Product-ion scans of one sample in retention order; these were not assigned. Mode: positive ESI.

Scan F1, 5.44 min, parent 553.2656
ProductMz | Rel. Int.
:-: | :-:
553.2645 | 100
536.2393 | 8
479.1915 | 97
466.2693 | 1
462.1650 | 22
461.1792 | 3
435.2003 | 2
369.1631 | 2
364.1637 | 2
323.1384 | 1
321.1232 | 3
311.1349 | 4
281.0761 | 5
279.1125 | 1
253.1301 | 1
251.1525 | 2
237.1025 | 6
185.1057 | 2
87.0438 | 1

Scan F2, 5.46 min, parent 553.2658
ProductMz | Rel. Int.
:-: | :-:
553.2643 | 100
536.2374 | 10
479.1913 | 84
466.2718 | 2
462.1644 | 19
461.1807 | 3
364.1653 | 2
340.7145 | 2
335.1790 | 2
321.1230 | 2
311.1346 | 2
307.1421 | 2
281.7750 | 2
281.0775 | 4
251.1543 | 3
237.1016 | 6
182.0397 | 2
101.0510 | 1
63.0330 | 1

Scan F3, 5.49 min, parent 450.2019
ProductMz | Rel. Int.
:-: | :-:
450.1973 | 100
406.1759 | 5
333.1592 | 9
331.1435 | 52
318.0951 | 4
306.1342 | 8
188.0703 | 7
185.1070 | 5
144.0806 | 11
84.9560 | 3

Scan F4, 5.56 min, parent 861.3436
ProductMz | Rel. Int.
:-: | :-:
861.3423 | 12
817.3573 | 23
774.3405 | 7
745.5762 | 10
726.7426 | 6
349.1538 | 100
349.1146 | 9
337.7728 | 9
298.1746 | 5
189.8111 | 5
162.9707 | 6
118.0766 | 5
91.1245 | 4

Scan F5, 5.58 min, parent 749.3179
ProductMz | Rel. Int.
:-: | :-:
749.3165 | 100
731.2941 | 11
713.4102 | 9
527.9462 | 7
349.1534 | 52
316.8345 | 7
312.9436 | 6
312.9056 | 8
221.7838 | 7
183.9550 | 6
138.9517 | 7
127.9960 | 6
90.1066 | 7
68.0187 | 5

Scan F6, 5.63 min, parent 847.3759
ProductMz | Rel. Int.
:-: | :-:
847.3730 | 58
789.8094 | 3
745.6080 | 4
685.3224 | 6
615.2799 | 11
583.2551 | 15
337.7989 | 4
209.1280 | 100
181.1338 | 4
70.0656 | 9

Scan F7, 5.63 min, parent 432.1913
ProductMz | Rel. Int.
:-: | :-:
432.1939 | 100
425.2884 | 1
417.1684 | 1
414.1757 | 3
409.3376 | 1
400.1633 | 1
374.1775 | 1
331.1469 | 1
239.1117 | 2
238.1085 | 3
207.0847 | 2
206.0819 | 3
189.0737 | 17
188.0703 | 19
185.1071 | 1
179.0524 | 1
160.0768 | 1
154.0576 | 1
153.0552 | 1
144.0813 | 2

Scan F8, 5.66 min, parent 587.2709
ProductMz | Rel. Int.
:-: | :-:
587.2705 | 4
528.2570 | 12
513.1973 | 2
496.2065 | 15
494.2282 | 2
483.2592 | 14
471.2356 | 100
468.2085 | 2
466.2329 | 29
422.1331 | 4
412.2212 | 8
409.1839 | 5
397.1628 | 18
392.1600 | 2
309.1800 | 2
305.1850 | 1
303.1682 | 4
283.1074 | 1
269.1148 | 1
251.1015 | 1
251.0804 | 4
225.1021 | 2
223.1063 | 1
223.0864 | 4
158.0596 | 1
127.1115 | 2
121.0758 | 1
71.0498 | 3

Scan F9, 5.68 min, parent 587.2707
ProductMz | Rel. Int.
:-: | :-:
587.2702 | 4
528.2566 | 14
513.1962 | 3
496.2077 | 15
494.2273 | 3
483.2595 | 15
471.2357 | 100
466.2328 | 30
422.1335 | 5
412.2216 | 8
409.1859 | 5
397.1624 | 21
392.1619 | 3
348.1921 | 1
309.1812 | 2
303.1685 | 3
291.1693 | 1
283.1063 | 1
255.1119 | 1
251.1032 | 2
251.0806 | 4
225.1013 | 2
223.1073 | 2
223.0861 | 3
158.0596 | 1
127.1115 | 3
106.0653 | 1
71.0496 | 2

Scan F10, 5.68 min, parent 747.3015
ProductMz | Rel. Int.
:-: | :-:
747.3024 | 100
729.2838 | 9
609.2518 | 4
473.1999 | 6
435.1934 | 5
365.1488 | 25
349.1538 | 24
276.9477 | 4
86.0044 | 4

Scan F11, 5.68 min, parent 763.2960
ProductMz | Rel. Int.
:-: | :-:
763.2947 | 100
745.5815 | 10
745.2792 | 8
647.7369 | 6
646.2631 | 6
642.9529 | 6
616.8214 | 6
591.2192 | 6
541.1833 | 6
492.0959 | 5
489.1912 | 17
365.1494 | 10
349.1538 | 18
337.7898 | 6
120.8512 | 5
117.8351 | 6
68.9454 | 5
63.9467 | 4
56.0818 | 4

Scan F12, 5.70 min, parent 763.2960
ProductMz | Rel. Int.
:-: | :-:
763.2957 | 100
745.2868 | 5
661.7587 | 3
591.2226 | 8
557.3087 | 3
489.1909 | 37
427.2788 | 4
373.0020 | 3
349.1527 | 6
313.1174 | 4
294.7900 | 2
279.1111 | 4
253.0971 | 10
217.2342 | 2
102.9913 | 2
93.1096 | 2
90.0254 | 2

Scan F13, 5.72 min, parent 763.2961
ProductMz | Rel. Int.
:-: | :-:
763.2940 | 100
745.2744 | 7
489.1903 | 17
349.1538 | 14
345.2915 | 6
253.0971 | 9
227.1175 | 5
147.8078 | 5

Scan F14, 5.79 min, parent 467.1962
ProductMz | Rel. Int.
:-: | :-:
467.1954 | 54
452.2697 | 1
449.2429 | 9
426.2459 | 12
411.1913 | 8
379.1651 | 4
365.1482 | 4
351.1693 | 11
337.1538 | 4
331.1433 | 100
330.1354 | 27
329.1279 | 28
324.1783 | 8
323.1750 | 4
319.1436 | 10
299.1175 | 5
228.0869 | 2
215.1604 | 1
212.0708 | 1
144.0800 | 2
137.0595 | 47
109.9691 | 1
108.0814 | 1
71.8772 | 1

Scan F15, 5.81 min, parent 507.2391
ProductMz | Rel. Int.
:-: | :-:
507.2383 | 100
500.8329 | 1
492.2138 | 1
490.1229 | 1
475.2139 | 1
458.0905 | 1
348.1701 | 8
333.1591 | 19
331.1442 | 4
323.1395 | 1
247.1220 | 1
239.7580 | 1
236.0685 | 1
179.0695 | 1
160.0754 | 13
144.0815 | 1
132.8469 | 1
92.1144 | 1

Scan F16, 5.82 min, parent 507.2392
ProductMz | Rel. Int.
:-: | :-:
507.2384 | 100
490.1196 | 12
458.0940 | 10
361.1549 | 5
333.1590 | 14
205.0968 | 4
197.0805 | 9
179.0694 | 24
161.0599 | 6
160.0754 | 15
151.0755 | 5
128.9283 | 4

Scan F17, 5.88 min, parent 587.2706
ProductMz | Rel. Int.
:-: | :-:
559.2715 | 1
513.2003 | 6
496.2081 | 2
475.9928 | 1
471.2354 | 26
463.1599 | 1
454.1836 | 2
453.1758 | 2
443.2405 | 2
422.1335 | 21
411.2147 | 3
409.1862 | 26
397.1623 | 100
394.1401 | 2
392.1594 | 41
391.1752 | 2
369.1678 | 4
354.1423 | 1
349.9162 | 1
337.8215 | 1
337.7886 | 1
337.7554 | 1
337.1165 | 2
159.0764 | 2

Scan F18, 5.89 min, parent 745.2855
ProductMz | Rel. Int.
:-: | :-:
745.2844 | 100
709.2654 | 10
677.2386 | 70
657.2650 | 6
649.2415 | 6
639.2585 | 9
523.1733 | 5
482.2072 | 25
468.1923 | 6
464.1980 | 3
404.4933 | 3
359.9074 | 3
351.1714 | 7
347.1378 | 7
310.1336 | 5
296.1175 | 6
292.2231 | 3
223.2703 | 3
210.0085 | 3
131.0499 | 3
128.0936 | 3
102.1041 | 4
93.9902 | 3

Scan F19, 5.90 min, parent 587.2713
ProductMz | Rel. Int.
:-: | :-:
547.7083 | 2
513.1973 | 4
496.2057 | 3
471.2358 | 25
454.1845 | 3
449.3191 | 2
443.2379 | 2
433.4667 | 2
422.1332 | 19
411.1917 | 3
409.1862 | 31
397.1623 | 100
392.1600 | 35
391.1767 | 3
369.1682 | 4
356.9909 | 2
337.7849 | 2
277.0971 | 2
228.8475 | 1
159.0757 | 2
82.1005 | 1

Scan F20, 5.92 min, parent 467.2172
ProductMz | Rel. Int.
:-: | :-:
467.2130 | 30
449.2017 | 2
435.1904 | 39
423.1877 | 3
403.1642 | 9
393.1435 | 100
391.1613 | 1
365.1488 | 59
361.1175 | 79
347.1349 | 3
347.0975 | 2
343.1039 | 1
337.8241 | 1
333.1227 | 17
331.1053 | 2
330.0968 | 1
329.0914 | 27
329.0547 | 1
305.1276 | 4
301.0968 | 5
292.1193 | 5
277.0961 | 4
273.1017 | 1
265.0950 | 2
252.1556 | 2
251.1520 | 3

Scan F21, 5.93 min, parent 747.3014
ProductMz | Rel. Int.
:-: | :-:
747.3011 | 13
729.2916 | 2
711.2784 | 5
679.2536 | 2
363.1328 | 15
349.1539 | 100
331.1067 | 2
317.1268 | 2
289.1322 | 1
249.1382 | 1

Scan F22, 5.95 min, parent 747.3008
ProductMz | Rel. Int.
:-: | :-:
747.3010 | 21
729.2841 | 4
711.2761 | 5
679.2509 | 2
363.1332 | 12
352.1734 | 2
349.1540 | 100
331.1064 | 3
317.1272 | 1
289.1326 | 1

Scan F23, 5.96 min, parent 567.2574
ProductMz | Rel. Int.
:-: | :-:
567.2598 | 62
369.1638 | 12
365.1852 | 13
363.1694 | 25
303.1481 | 12
295.0929 | 5
199.0863 | 100
178.2106 | 2
171.0915 | 4
145.9258 | 2

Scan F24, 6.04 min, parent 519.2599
ProductMz | Rel. Int.
:-: | :-:
519.2593 | 100
487.2345 | 3
475.1941 | 21
453.3871 | 2
432.1929 | 2
430.1731 | 4
339.8822 | 2
337.8363 | 2
337.8043 | 3
337.7708 | 2
335.1592 | 4
331.1436 | 53
267.9709 | 2
232.2478 | 2
208.8363 | 2
144.0805 | 7
135.1629 | 2

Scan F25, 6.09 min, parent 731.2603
ProductMz | Rel. Int.
:-: | :-:
569.2311 | 25
551.2184 | 3
533.2028 | 2
507.1852 | 1
419.1961 | 2
395.1768 | 100
394.1805 | 3
365.2238 | 2
365.1490 | 3
349.1538 | 24
178.1611 | 1
164.9508 | 1
163.0386 | 3
158.0062 | 1
77.9135 | 1

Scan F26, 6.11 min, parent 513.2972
ProductMz | Rel. Int.
:-: | :-:
513.2950 | 100
507.2867 | 3
453.1062 | 6
439.2222 | 6
422.1255 | 4
351.1704 | 8
339.4125 | 4
323.1750 | 61
319.1431 | 4
294.1484 | 6
291.1483 | 10
263.1552 | 6
199.0870 | 20
172.0938 | 3

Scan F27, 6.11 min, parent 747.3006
ProductMz | Rel. Int.
:-: | :-:
747.3003 | 100
745.5757 | 6
715.2784 | 12
698.3307 | 3
684.9720 | 4
645.2737 | 10
555.8035 | 3
529.1979 | 17
473.1984 | 3
451.1808 | 5
384.2590 | 3
349.1535 | 40
342.9883 | 3
337.8228 | 6
337.7556 | 6
297.1213 | 20
67.0417 | 3

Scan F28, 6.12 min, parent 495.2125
ProductMz | Rel. Int.
:-: | :-:
495.2112 | 100
393.1430 | 19
375.1333 | 10
364.0489 | 2
351.1322 | 7
349.1534 | 6
335.1414 | 9
334.1300 | 5
333.1187 | 3
317.1279 | 14
307.1441 | 2
306.1357 | 8
291.1132 | 8
290.1364 | 2
263.1170 | 3
248.1297 | 11
199.0855 | 3
77.0611 | 1
67.0762 | 1

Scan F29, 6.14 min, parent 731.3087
ProductMz | Rel. Int.
:-: | :-:
731.3043 | 36
722.3438 | 3
435.1908 | 3
419.1945 | 8
395.1783 | 8
365.1482 | 14
349.1540 | 100

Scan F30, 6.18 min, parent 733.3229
ProductMz | Rel. Int.
:-: | :-:
733.3194 | 100
715.3152 | 12
572.2444 | 8
395.8695 | 5
351.1691 | 11
349.1533 | 18
328.0587 | 5
241.8736 | 5
221.8379 | 5
105.0290 | 5

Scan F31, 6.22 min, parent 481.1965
ProductMz | Rel. Int.
:-: | :-:
481.1960 | 100
407.1228 | 49
381.1414 | 2
379.1279 | 48
363.1346 | 2
351.1346 | 1
347.1019 | 5
337.7884 | 1
335.1380 | 1
335.1017 | 2
324.1100 | 6
321.1225 | 2
319.1073 | 4
307.1036 | 1
292.1197 | 20
75.9132 | 1

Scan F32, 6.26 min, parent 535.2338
ProductMz | Rel. Int.
:-: | :-:
535.2300 | 100
469.2949 | 11
351.2407 | 8
348.1758 | 8
331.1424 | 35
299.0842 | 8
144.0807 | 15
82.9862 | 7
57.0363 | 7
50.9649 | 6

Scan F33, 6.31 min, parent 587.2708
ProductMz | Rel. Int.
:-: | :-:
587.2729 | 10
553.2657 | 8
513.1945 | 26
496.2052 | 11
481.1708 | 5
471.2362 | 54
454.2327 | 6
438.2353 | 6
437.1800 | 12
422.1886 | 5
422.1340 | 27
409.1855 | 32
407.2068 | 7
397.2148 | 6
397.1627 | 100
392.1600 | 10
380.1613 | 9
364.1637 | 6
284.1154 | 27
279.1108 | 4
277.1529 | 4
255.1111 | 7
250.1097 | 8
235.1065 | 5
223.1073 | 12
159.0764 | 11
158.0597 | 8
71.0497 | 5

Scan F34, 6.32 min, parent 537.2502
ProductMz | Rel. Int.
:-: | :-:
353.1487 | 100
309.1570 | 2
224.0914 | 23
188.0703 | 28
185.1065 | 10
166.0860 | 39
146.0599 | 4
144.0798 | 2
74.9629 | 1

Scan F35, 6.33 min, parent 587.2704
ProductMz | Rel. Int.
:-: | :-:
553.2637 | 12
513.1981 | 30
496.2052 | 16
471.2369 | 56
437.1798 | 12
422.1337 | 34
409.1863 | 31
397.1630 | 100
392.1604 | 10
380.1609 | 11
364.1683 | 8
332.1057 | 8
284.1161 | 21
267.1150 | 8
257.1271 | 9
250.1107 | 11
249.7354 | 6
238.8862 | 6
229.1106 | 6
159.0765 | 18
158.0593 | 10
122.0109 | 6
71.0499 | 9
53.9611 | 5

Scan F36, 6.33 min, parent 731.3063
ProductMz | Rel. Int.
:-: | :-:
731.3061 | 100
713.2927 | 6
681.2747 | 3
585.2513 | 7
559.2307 | 18
547.2058 | 7
527.2049 | 4
472.0621 | 2
457.2012 | 55
439.6585 | 2
431.1871 | 3
381.1434 | 8
365.1492 | 7
349.1935 | 4
349.1538 | 30
300.3048 | 2
297.1225 | 4
287.1170 | 37
281.1291 | 5
279.1129 | 17
263.1176 | 17
261.1022 | 4
239.8502 | 3
221.1072 | 4
178.1035 | 2
163.9343 | 2
60.0929 | 2

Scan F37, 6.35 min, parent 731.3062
ProductMz | Rel. Int.
:-: | :-:
731.3060 | 100
713.2936 | 7
699.2805 | 3
687.3130 | 2
613.2818 | 4
585.2510 | 6
559.2341 | 13
547.2069 | 8
529.2007 | 2
527.2107 | 5
457.2014 | 64
431.1866 | 3
381.1442 | 10
365.1505 | 12
363.1332 | 3
349.1543 | 23
337.1542 | 5
297.1241 | 3
287.1173 | 33
279.1124 | 23
263.1174 | 17
261.1020 | 7
249.1391 | 2
223.1243 | 2
221.1069 | 3
57.8921 | 1

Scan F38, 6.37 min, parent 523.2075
ProductMz | Rel. Int.
:-: | :-:
523.2062 | 100
479.2155 | 9
449.1892 | 5
435.1902 | 13
421.1389 | 8
378.1549 | 6
377.1484 | 50
363.1326 | 16
361.1544 | 5
351.8712 | 4
349.6514 | 3
337.8306 | 5
337.7959 | 6
335.1377 | 11
334.1323 | 8
333.1233 | 7
319.1433 | 9
317.1288 | 27
301.0966 | 5
293.1270 | 4
291.1130 | 11
289.1333 | 8
274.1106 | 5
248.1294 | 15
199.0866 | 7
144.0807 | 7
128.0124 | 4

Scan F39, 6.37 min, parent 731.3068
ProductMz | Rel. Int.
:-: | :-:
731.3085 | 100
457.2053 | 17
375.1702 | 21
349.1541 | 45
338.0529 | 9
287.1174 | 15
260.1324 | 8
203.0616 | 8
196.0005 | 8
106.0191 | 7
102.9619 | 7
75.9549 | 8

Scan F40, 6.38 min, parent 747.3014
ProductMz | Rel. Int.
:-: | :-:
747.2994 | 11
729.2958 | 15
711.2778 | 5
630.0847 | 2
577.6799 | 3
575.2276 | 25
557.2192 | 8
545.1948 | 3
525.1923 | 4
473.1993 | 2
455.1803 | 5
419.1590 | 57
405.1435 | 8
373.1174 | 3
349.1517 | 3
339.1322 | 3
307.1068 | 10
280.9924 | 2
279.1129 | 5
278.1357 | 3
265.0967 | 100
237.1018 | 10
92.0163 | 2
84.9176 | 2

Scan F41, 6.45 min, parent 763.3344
ProductMz | Rel. Int.
:-: | :-:
763.3348 | 100
731.3066 | 13
703.3115 | 34
689.9950 | 9
614.2850 | 23
613.2828 | 15
349.1530 | 87
237.0995 | 9
221.1074 | 46
157.8146 | 6
113.8916 | 6

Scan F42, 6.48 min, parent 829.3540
ProductMz | Rel. Int.
:-: | :-:
829.3530 | 31
785.3660 | 25
753.3379 | 53
491.2034 | 6
349.1536 | 100
334.2711 | 6
237.1012 | 8
221.1072 | 6
135.1566 | 5

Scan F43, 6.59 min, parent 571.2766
ProductMz | Rel. Int.
:-: | :-:
497.1994 | 6
470.9245 | 4
455.2405 | 95
406.1385 | 17
404.1591 | 5
393.1907 | 21
381.1678 | 100
378.2161 | 13
376.1657 | 14
350.1186 | 4
332.1481 | 4
269.0736 | 4
239.1183 | 8
237.1015 | 6
209.1078 | 4
160.0752 | 5
154.1915 | 4
83.0860 | 4
71.0864 | 3
51.8957 | 3

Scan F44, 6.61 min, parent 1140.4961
ProductMz | Rel. Int.
:-: | :-:
1140.4946 | 64
1008.4536 | 5
964.4648 | 100
882.6230 | 2
852.3784 | 2
832.4193 | 7
745.6927 | 3
700.3816 | 12
644.0375 | 2
463.0981 | 2
337.8612 | 3
169.1137 | 1

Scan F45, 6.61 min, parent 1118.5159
ProductMz | Rel. Int.
:-: | :-:
1064.6869 | 4
876.3690 | 4
678.4006 | 59
660.3876 | 100
642.3773 | 26
624.3615 | 8
564.2953 | 6
364.1383 | 6
350.1217 | 7
349.2891 | 6
332.1114 | 8
297.2573 | 14
295.2408 | 4
294.0961 | 11
253.1957 | 4
243.2103 | 4
241.1943 | 5
227.1790 | 4
215.1792 | 6
213.1621 | 4
210.0754 | 47
192.0658 | 4
187.1482 | 7
164.0700 | 17
161.1309 | 4
141.0179 | 7
133.1007 | 4
115.0390 | 4

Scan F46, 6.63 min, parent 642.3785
ProductMz | Rel. Int.
:-: | :-:
642.3781 | 100
624.3563 | 13
568.2567 | 8
558.1367 | 6
415.2974 | 7
387.2984 | 5
337.8469 | 8
337.7817 | 7
321.2573 | 19
293.2253 | 14
240.1866 | 6
201.1642 | 8
187.1482 | 29
185.1323 | 6
145.1015 | 5

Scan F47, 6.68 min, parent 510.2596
ProductMz | Rel. Int.
:-: | :-:
510.2565 | 100
436.1829 | 11
343.2341 | 8
279.2913 | 6
199.0867 | 13
160.2074 | 7

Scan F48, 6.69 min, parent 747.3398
ProductMz | Rel. Int.
:-: | :-:
747.3372 | 100
735.2885 | 3
715.3116 | 7
687.3156 | 35
613.2807 | 9
503.2149 | 3
350.1590 | 3
349.1538 | 74
347.2170 | 3
265.1324 | 2
263.1191 | 3
239.1174 | 4
237.1022 | 6
221.1077 | 6
188.0064 | 2
166.1837 | 2
166.0757 | 2
158.9142 | 2
123.1598 | 2
120.8577 | 2
109.9785 | 2
104.0096 | 2

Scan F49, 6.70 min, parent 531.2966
ProductMz | Rel. Int.
:-: | :-:
531.2956 | 100
499.2715 | 2
455.2782 | 1
209.1280 | 92
182.1168 | 1
181.1329 | 4
98.0962 | 1
95.0606 | 3
84.0810 | 1
70.0657 | 14

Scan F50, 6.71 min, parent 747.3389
ProductMz | Rel. Int.
:-: | :-:
747.3375 | 100
715.3115 | 19
687.3159 | 36
613.2823 | 11
534.2986 | 4
531.2130 | 4
401.7216 | 3
392.9687 | 3
349.1537 | 89
263.1166 | 5
258.9887 | 3
239.1173 | 4
237.1022 | 5
221.1076 | 4
117.8918 | 3
97.0816 | 3
54.9071 | 2

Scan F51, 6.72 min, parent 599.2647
ProductMz | Rel. Int.
:-: | :-:
599.2642 | 100
525.2784 | 3
451.2051 | 8
450.2007 | 4
419.1796 | 3
401.1851 | 12
400.1768 | 25
385.1534 | 9
356.1880 | 1
341.1635 | 8
272.1311 | 2
264.8679 | 1
241.8391 | 1

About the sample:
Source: Phyla scaberrima
MS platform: Orbitrap Fusion
Sample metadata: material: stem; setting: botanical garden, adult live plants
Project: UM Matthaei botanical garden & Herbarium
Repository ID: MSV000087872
